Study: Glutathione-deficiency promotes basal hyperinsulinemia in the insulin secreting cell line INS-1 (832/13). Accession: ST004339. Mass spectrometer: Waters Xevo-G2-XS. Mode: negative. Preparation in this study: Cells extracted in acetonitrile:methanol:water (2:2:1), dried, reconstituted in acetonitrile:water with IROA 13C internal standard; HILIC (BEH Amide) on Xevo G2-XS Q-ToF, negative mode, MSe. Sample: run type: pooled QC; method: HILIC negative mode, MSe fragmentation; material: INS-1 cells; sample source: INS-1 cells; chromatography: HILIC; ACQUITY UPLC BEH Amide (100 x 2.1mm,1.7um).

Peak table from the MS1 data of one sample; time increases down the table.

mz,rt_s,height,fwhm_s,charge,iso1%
874.559,98,6.9e3,9,-,-
287.222,98,6.3e3,12,-,-
783.550,98,6.0e3,21,-,-
279.231,98,5.5e3,39,-,-
329.237,98,4.8e3,39,-,-
705.467,98,4.6e3,22,-,-
151.039,98,4.6e3,28,-,-
469.360,98,4.4e3,30,-,-
169.087,98,3.9e3,12,-,-
1041.832,98,3.8e3,26,-,-
285.269,98,3.8e3,20,-,-
168.065,98,3.7e3,10,-,-
370.299,98,3.6e3,7,-,-
214.913,98,3.3e3,16,-,-
310.141,98,3.2e3,30,-,-
441.321,98,2.9e3,7,-,-
281.096,98,2.9e3,8,-,-
351.253,98,2.8e3,22,-,-
467.376,98,2.8e3,35,-,-
436.276,98,2.6e3,14,-,-
453.354,98,2.5e3,6,-,-
213.186,98,2.3e3,23,-,-
753.532,99,1.9e4,47,-,-
183.101,99,9.8e3,7,-,-
694.477,99,7.4e3,19,-,-
693.461,99,5.8e3,4,-,-
480.309,99,5.8e3,28,-,-
256.962,99,5.2e3,13,-,-
811.552,99,4.9e3,18,-,-
238.040,99,4.6e3,10,-,-
356.287,99,4.4e3,8,-,-
661.463,99,4.4e3,44,-,-
190.088,99,3.3e3,10,-,-
282.030,99,3.3e3,9,-,-
147.029,99,3.0e3,38,-,-
377.264,99,2.9e3,6,-,-
335.215,99,2.9e3,11,-,-
439.342,99,2.7e3,21,-,-
351.247,99,2.7e3,11,-,-
455.342,99,2.6e3,8,-,-
435.251,99,2.4e3,8,-,-
389.217,99,2.3e3,19,-,-
217.106,100,8.0e3,23,-,-
884.578,100,4.5e3,8,-,-
295.130,100,2.5e3,26,-,-
167.106,101,1.6e4,9,-,-
268.192,101,1.2e4,10,-,-
292.060,101,1.2e4,27,-,-
217.109,101,7.9e3,9,-,-
816.864,102,1.9e4,14,-,-
802.848,102,4.7e3,19,-,-
497.162,102,4.2e3,12,-,-
968.654,102,2.5e3,13,-,-
341.269,103,2.0e4,13,1,25
363.250,103,6.7e3,22,-,-
219.123,103,4.8e3,16,-,-
886.594,103,4.6e3,8,-,-
899.581,103,4.5e3,13,-,-
1027.770,103,3.1e3,7,-,-
1023.737,103,3.0e3,6,1,71
970.671,103,2.6e3,8,-,-
971.701,103,2.5e3,5,-,-
452.277,103,2.4e3,30,-,-
235.121,104,6.3e4,20,1,12
742.815,104,2.0e4,20,-,-
122.071,104,1.3e4,24,-,-
301.107,104,1.1e4,27,-,-
236.120,104,8.0e3,23,-,-
973.725,104,7.9e3,8,-,-
999.743,104,5.6e3,8,-,-
1001.757,104,5.5e3,8,-,-
922.598,104,5.1e3,6,-,-
804.864,104,4.7e3,14,-,-
215.075,104,4.4e3,24,-,-
324.179,104,4.1e3,12,-,-
942.644,104,3.5e3,20,1,75
818.878,105,1.5e4,15,-,-
207.124,105,1.4e4,23,-,-
791.071,105,1.3e4,14,-,-
241.070,105,9.3e3,27,-,-
264.157,105,6.8e3,9,-,-
229.110,105,2.3e3,8,-,-
744.831,106,1.6e4,19,-,-
287.993,106,4.9e3,51,-,-
283.077,106,3.5e3,8,-,-
939.614,106,2.4e3,10,-,-
716.795,107,5.9e4,15,1,7
702.509,107,5.5e4,24,1,35
776.830,107,3.1e4,13,-,-
711.481,107,1.1e4,23,-,-
717.010,107,9.7e3,11,-,-
714.780,107,3.2e3,10,-,-
777.052,107,2.5e3,7,-,-
986.780,108,6.4e3,31,-,-
659.459,108,6.3e3,28,-,-
303.104,108,4.0e3,26,-,-
790.689,108,2.9e3,16,-,-
214.916,108,2.4e3,8,-,-
234.064,109,7.5e3,25,-,-
946.647,109,3.4e3,7,-,-
791.845,109,3.4e3,18,-,-
659.466,110,6.6e3,43,-,-
644.434,110,6.0e3,24,-,-
139.005,110,2.6e3,11,-,-
257.237,110,2.4e3,8,-,-
949.620,110,2.3e3,8,-,-
202.021,111,6.1e3,21,-,-
919.628,111,5.8e3,25,-,-
705.473,111,4.7e3,15,-,-
657.451,111,4.0e3,38,-,-
631.435,111,2.8e3,16,1,66
944.631,111,2.7e3,13,-,-
972.627,111,2.6e3,6,-,-
182.991,111,2.5e3,5,-,-
861.596,111,2.3e3,13,-,-
121.028,112,6.6e4,19,-,-
872.566,112,1.6e4,20,-,-
643.434,112,1.2e4,35,1,50
916.607,112,5.0e3,11,-,-
915.606,112,2.8e3,21,-,-
399.250,112,2.7e3,12,-,-
686.476,113,4.8e4,59,1,43
930.624,113,1.7e4,18,1,48
927.602,113,7.1e3,12,-,-
875.574,113,7.1e3,12,-,-
921.641,113,6.1e3,16,-,-
955.632,113,4.5e3,9,-,-
909.632,113,3.9e3,12,-,-
953.617,113,3.8e3,17,-,-
270.087,113,3.5e3,7,-,-
887.587,113,3.2e3,35,-,-
957.640,113,3.2e3,10,1,89
933.630,113,3.0e3,12,-,-
619.436,113,3.0e3,9,-,-
560.304,113,2.7e3,7,-,-
287.143,113,2.6e3,14,-,-
982.644,113,2.5e3,6,-,-
433.241,113,2.3e3,41,-,-
903.596,114,1.4e4,12,-,-
704.518,114,1.0e4,13,-,-
676.491,114,9.0e3,19,1,37
335.164,114,6.3e3,15,-,-
617.417,114,6.2e3,27,1,45
684.464,114,5.9e3,58,-,-
811.562,114,5.3e3,19,-,-
934.588,114,4.3e3,38,-,-
189.017,114,3.8e3,13,-,-
425.365,114,3.1e3,4,-,-
935.578,114,2.9e3,12,-,-
462.292,114,2.7e3,11,-,-
664.477,114,2.5e3,9,-,-
662.475,115,3.2e4,17,-,-
928.609,115,2.1e4,11,1,54
848.562,115,1.6e4,9,-,-
808.567,115,1.5e4,26,-,-
159.101,115,8.0e3,10,-,-
910.588,115,6.5e3,31,1,58
427.313,115,5.5e3,13,-,-
936.606,115,4.7e3,8,1,57
391.227,115,3.7e3,21,-,-
205.158,115,2.6e3,70,-,-
871.616,116,1.8e4,30,-,-
848.553,116,1.7e4,25,-,-
660.462,116,1.5e4,38,1,39
926.594,116,1.2e4,6,-,-
863.563,116,6.3e3,7,-,-
809.552,116,6.3e3,10,-,-
950.620,116,4.5e3,12,-,-
547.301,116,3.1e3,10,-,-
940.643,116,2.9e3,6,-,-
988.639,116,2.2e3,4,-,-
825.557,118,2.7e4,20,-,-
902.595,118,2.7e4,18,1,52
797.583,118,1.2e4,13,-,-
719.470,118,1.1e4,4,-,-
411.344,118,5.6e3,4,-,-
708.472,118,4.8e3,18,-,-
960.601,118,3.8e3,7,-,-
707.467,118,3.0e3,48,-,-
962.614,118,2.9e3,19,-,-
766.676,118,2.4e3,5,-,-
375.201,118,2.2e3,13,-,-
945.604,118,2.2e3,15,-,-
281.096,118,2.2e3,8,-,-
782.552,119,1.8e4,17,-,-
663.479,119,1.2e4,16,-,-
783.543,119,8.6e3,15,-,-
537.317,120,8.3e3,24,-,-
922.585,120,7.5e3,8,1,63
912.603,120,6.1e3,19,-,-
219.120,120,5.6e3,9,-,-
694.465,120,5.1e3,20,-,-
533.286,121,3.7e4,19,1,26
884.566,121,6.3e3,11,-,-
706.469,121,3.6e3,28,-,-
561.318,121,3.1e3,24,-,-
683.456,121,3.0e3,14,-,-
498.289,122,6.2e4,13,1,28
558.290,122,8.1e3,22,-,-
559.300,122,7.6e3,16,1,41
809.574,122,6.5e3,10,-,-
397.330,122,5.2e3,5,-,-
180.033,122,4.2e3,14,-,-
231.122,122,4.1e3,13,-,-
390.262,122,4.0e3,5,-,-
822.575,123,2.1e4,45,-,-
759.571,123,1.5e4,32,-,-
509.517,123,7.2e3,11,-,-
901.598,123,6.6e3,9,-,-
131.069,123,6.5e3,28,-,-
178.032,123,3.4e3,9,-,-
1022.651,123,2.5e3,12,-,-
531.273,124,6.5e4,18,1,25
671.466,124,6.1e4,38,1,56
645.450,124,3.2e4,33,-,-
535.302,124,1.5e4,21,1,31
203.029,124,1.2e4,22,-,-
165.074,124,1.1e4,4,-,-
719.537,124,1.1e4,6,-,-
122.031,124,5.6e3,12,-,-
137.083,124,5.3e3,8,-,-
189.013,124,4.2e3,23,-,-
675.482,124,4.1e3,26,-,-
887.591,124,3.9e3,4,-,-
994.623,124,3.1e3,6,-,-
538.321,124,3.0e3,17,-,-
188.012,124,2.6e3,7,-,-
169.086,124,2.5e3,16,-,-
420.259,124,2.4e3,6,-,-
263.076,125,5.5e3,12,-,-
435.252,125,3.6e3,22,-,-
684.460,125,3.5e3,6,-,-
523.306,125,3.3e3,12,-,-
327.253,126,6.9e3,11,-,-
173.117,126,6.8e3,24,-,-
644.444,126,5.9e3,8,-,-
164.034,126,5.8e3,18,-,-
114.934,126,5.3e3,64,-,-
667.430,126,4.6e3,39,-,-
215.078,126,4.1e3,9,-,-
269.249,126,3.4e3,30,-,-
150.054,126,3.2e3,7,-,-
467.281,126,3.2e3,6,-,-
647.453,126,3.1e3,30,-,-
185.082,126,3.1e3,27,-,-
521.286,126,2.8e3,18,-,-
228.159,127,2.6e4,13,1,15
508.275,127,2.6e4,15,-,-
873.605,127,1.4e4,6,-,-
265.146,127,9.2e3,12,-,-
231.979,127,6.5e3,16,-,-
293.176,127,6.1e3,36,-,-
156.011,127,5.3e3,92,-,-
143.070,127,4.5e3,8,-,-
221.028,127,4.1e3,13,-,-
183.101,127,3.6e3,11,-,-
411.315,127,3.4e3,22,-,-
287.018,127,3.1e3,11,-,-
349.234,127,2.8e3,23,-,-
389.216,127,2.4e3,21,-,-
964.626,127,2.4e3,22,-,-
214.071,129,3.5e4,119,-,-
755.484,129,1.1e4,7,-,-
529.258,129,6.5e3,17,-,-
409.306,129,5.3e3,22,-,-
214.916,129,4.3e3,11,-,-
221.031,129,4.2e3,18,-,-
577.272,129,3.8e3,12,-,-
425.119,129,3.0e3,18,-,-
156.943,129,2.9e3,17,-,-
964.650,129,2.9e3,9,-,-
447.262,129,2.7e3,12,-,-
968.610,129,2.7e3,12,-,-
370.297,129,2.6e3,6,-,-
248.076,129,2.5e3,7,-,-
517.255,129,2.3e3,9,-,-
227.093,130,3.1e4,12,-,-
158.060,130,1.5e4,43,-,-
926.602,130,1.4e4,13,1,57
266.107,130,1.4e4,12,-,-
931.625,130,8.4e3,16,-,-
326.185,130,7.4e3,7,-,-
940.608,130,7.3e3,10,-,-
204.050,130,6.9e3,6,-,-
255.084,130,5.8e3,12,-,-
942.615,130,5.8e3,19,-,-
276.065,130,5.6e3,8,-,-
409.302,130,4.9e3,9,-,-
591.287,130,4.7e3,15,-,-
497.287,130,4.6e3,19,-,-
214.913,130,4.5e3,7,-,-
937.598,130,3.9e3,12,-,-
473.286,130,3.6e3,10,-,-
170.997,130,3.4e3,21,-,-
254.176,130,3.0e3,14,-,-
241.216,130,2.9e3,12,-,-
298.156,130,2.8e3,55,-,-
227.090,131,3.0e4,9,-,-
391.284,131,2.7e4,10,1,27
505.255,131,2.1e4,13,1,28
916.607,131,2.1e4,5,1,40
232.925,131,1.7e4,26,-,-
900.588,131,1.6e4,9,-,-
903.594,131,1.5e4,10,-,-
914.596,131,1.4e4,5,1,56
912.585,131,1.2e4,6,1,63
369.301,131,9.6e3,8,-,-
929.615,131,9.5e3,11,-,-
932.633,131,8.3e3,19,-,-
944.628,131,6.2e3,6,-,-
938.612,131,5.9e3,25,-,-
139.112,131,5.2e3,10,-,-
255.088,131,5.1e3,8,-,-
861.570,131,4.1e3,10,-,-
503.238,131,3.5e3,30,-,-
939.598,131,3.4e3,15,-,-
457.365,131,3.4e3,11,-,-
969.623,131,2.8e3,9,-,-
457.229,131,2.5e3,8,-,-
918.624,132,6.0e4,5,1,53
904.606,132,4.8e4,5,1,50
906.625,132,4.6e4,6,1,46
921.638,132,2.6e4,7,-,-
495.272,132,1.2e4,15,1,30
479.239,132,1.1e4,14,-,-
954.625,132,9.4e3,7,1,66
705.484,132,6.7e3,6,-,-
960.601,132,5.0e3,14,1,62
976.621,132,4.4e3,8,-,-
980.642,132,3.9e3,4,-,-
986.615,132,3.6e3,25,-,-
1010.625,132,3.5e3,10,-,-
988.623,132,3.4e3,9,-,-
961.601,132,3.0e3,13,-,-
959.611,132,2.4e3,10,-,-
465.303,132,2.3e3,28,-,-
807.574,133,3.9e4,6,-,-
888.578,133,3.3e4,6,1,37
874.567,133,3.0e4,6,-,-
897.620,133,2.6e4,12,-,-
792.839,133,2.5e4,3,-,-
948.598,133,1.2e4,10,-,-
342.266,133,6.9e3,5,-,-
972.600,133,6.2e3,7,-,-
936.598,133,6.2e3,18,-,-
462.297,133,6.1e3,6,-,-
477.224,133,5.2e3,16,-,-
157.123,133,3.8e3,23,-,-
223.039,133,3.8e3,15,-,-
962.617,133,3.6e3,8,1,58
158.895,133,2.6e3,5,-,-
748.804,134,7.1e4,4,-,-
808.582,134,4.9e4,5,1,41
862.564,134,3.7e4,6,1,53
849.572,134,3.5e4,9,-,-
719.467,134,3.3e4,4,-,-
734.509,134,2.8e4,7,-,-
303.232,134,1.4e4,8,1,19
709.480,134,9.5e3,13,-,-
950.611,134,9.1e3,16,1,69
946.586,134,8.3e3,6,1,56
934.577,134,6.3e3,12,1,70
949.615,134,5.4e3,13,-,-
144.044,134,4.3e3,66,-,-
223.036,134,3.7e3,9,-,-
437.285,134,3.4e3,19,-,-
939.632,134,2.6e3,13,-,-
984.605,134,2.4e3,10,-,-
994.638,134,2.2e3,4,-,-
695.464,135,6.1e4,5,-,-
823.566,135,4.9e4,6,-,-
696.476,135,2.6e4,6,-,-
836.548,135,2.4e4,3,1,49
147.065,135,1.3e4,21,-,-
707.468,135,4.2e3,9,-,-
329.234,135,4.0e3,15,-,-
435.253,135,3.3e3,19,-,-
642.419,135,2.9e3,12,-,-
847.605,136,5.8e4,18,-,-
784.584,136,5.1e4,4,1,40
693.450,136,1.1e4,11,-,-
694.460,136,1.1e4,7,-,-
711.495,136,9.6e3,5,-,-
924.598,136,7.3e3,5,1,58
355.283,136,6.7e3,4,-,-
383.290,136,5.8e3,12,-,-
208.042,136,3.2e3,47,-,-
698.490,137,6.6e4,6,-,-
754.538,137,5.3e4,6,-,-
742.815,137,3.4e4,3,-,-
799.555,137,3.3e4,6,-,-
898.579,137,1.2e4,9,1,60
455.242,137,8.0e3,9,-,-
524.276,137,3.9e3,13,-,-
128.016,137,3.6e3,6,-,-
309.173,137,2.8e3,20,-,-
962.632,137,2.6e3,4,-,-
818.878,138,6.7e4,4,-,-
744.831,138,5.4e4,4,-,-
669.450,138,2.1e4,7,1,66
